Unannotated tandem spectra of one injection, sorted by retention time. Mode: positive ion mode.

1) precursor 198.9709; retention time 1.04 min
156.9726 100
157.9760 39
175.9760 39
160.9191 38
158.9833 36
140.9632 34
136.9816 34
166.9794 31
194.9969 31
121.9566 31
166.9613 31
174.9824 29
176.9971 29
122.9477 28
117.9391 27
141.0911 23
155.9809 23
120.9602 23

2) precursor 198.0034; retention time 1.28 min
156.9683 100
174.9807 81
107.0006 67
117.0416 38
141.9617 32
131.0259 31
181.9966 28
180.9589 28
116.9793 26
138.9623 26
176.9812 26
70.8885 25
166.9665 23
115.9653 23
120.9607 22
129.0286 22
164.0958 21
111.0480 21

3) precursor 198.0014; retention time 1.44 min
120.9574 100
156.9730 79
157.9660 74
174.9782 73
158.9768 64
140.9567 62
76.0225 49
175.9876 45
116.9877 43
139.9750 39
138.9636 38
174.9976 38
192.9843 38
109.1080 37
116.9383 37
57.9020 36
133.0064 36
169.0925 36

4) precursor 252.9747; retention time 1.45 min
198.9372 100
234.9658 54
236.9705 48
216.9516 42
217.9548 27
144.9232 27
136.0467 25
183.9243 25
198.8767 24
140.9823 23
113.0114 22
207.1288 22
161.9079 21
219.9602 21
218.9437 21
237.7801 20
192.0536 19
200.9424 18

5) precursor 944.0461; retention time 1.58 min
944.0456 100
873.9546 32
296.1567 21
808.7164 19
744.1285 19
415.3094 17
659.9081 17

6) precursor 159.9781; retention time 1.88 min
144.0875 100
145.0910 63
135.9794 53
118.0768 38
106.9990 33
67.0360 26
117.0695 25
91.0636 24
134.9832 23
98.9660 22
125.0088 20
98.9918 20
117.9846 20
155.0625 20
117.0772 19
105.0343 19
133.9953 19
158.1192 19

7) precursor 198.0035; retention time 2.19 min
156.9713 100
174.9834 63
159.0862 37
137.9314 36
112.9522 28
153.9566 27
122.9544 24
176.9967 22
158.9682 22
120.9629 21
138.9600 20
172.9657 20
152.9568 19
114.9131 17
175.9866 16
157.9735 15
159.1063 11
116.9857 7

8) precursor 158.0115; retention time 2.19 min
133.9833 100
115.9709 55
146.9767 45
63.9356 37
142.9983 37
111.9686 33
116.9383 33
106.9708 32
116.9746 29
140.9682 28
138.9572 27
106.9914 25
145.9890 21
144.9663 19
128.9641 18
117.0244 8

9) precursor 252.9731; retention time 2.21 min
216.9543 100
198.9395 87
234.9618 80
117.0783 51
134.9532 43
217.0504 38
217.9487 36
138.9619 35
160.8964 35
186.9274 35
191.1004 35
210.0841 35
174.9839 33
180.9295 31
208.9476 30
120.9629 29
154.9436 29
182.9888 28

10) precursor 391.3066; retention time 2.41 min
149.0323 100
340.3853 43
309.8905 42
354.9326 42
273.1283 41
299.9401 41
335.9163 40
307.8476 37
313.3867 36
340.6718 36
160.0064 35
349.8548 34
150.0402 32
198.9497 32
292.9185 31
355.9120 31
194.0892 28
236.9552 28

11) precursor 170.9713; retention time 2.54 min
116.9354 100
105.0996 43
152.9573 40
108.9978 38
142.9960 37
109.0726 32
117.9392 29
134.9486 26
137.9501 14
136.8675 5

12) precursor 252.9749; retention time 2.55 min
198.9385 100
234.9573 65
200.9414 60
216.9461 53
180.9281 39
199.0031 39
120.9607 38
176.8987 35
199.9448 34
207.9834 34
183.9191 33
218.9430 33
183.9540 32
184.9515 32
228.0630 29
91.0541 29
252.9718 27
236.9656 26

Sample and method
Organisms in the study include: Acropora, Porites
Mass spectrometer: maXis
Transect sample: A
Method: maXis qTOF positive mode
Material: coral or algae tissue disc
Extract: 70% methanol
Setting: Starbuck island
Study: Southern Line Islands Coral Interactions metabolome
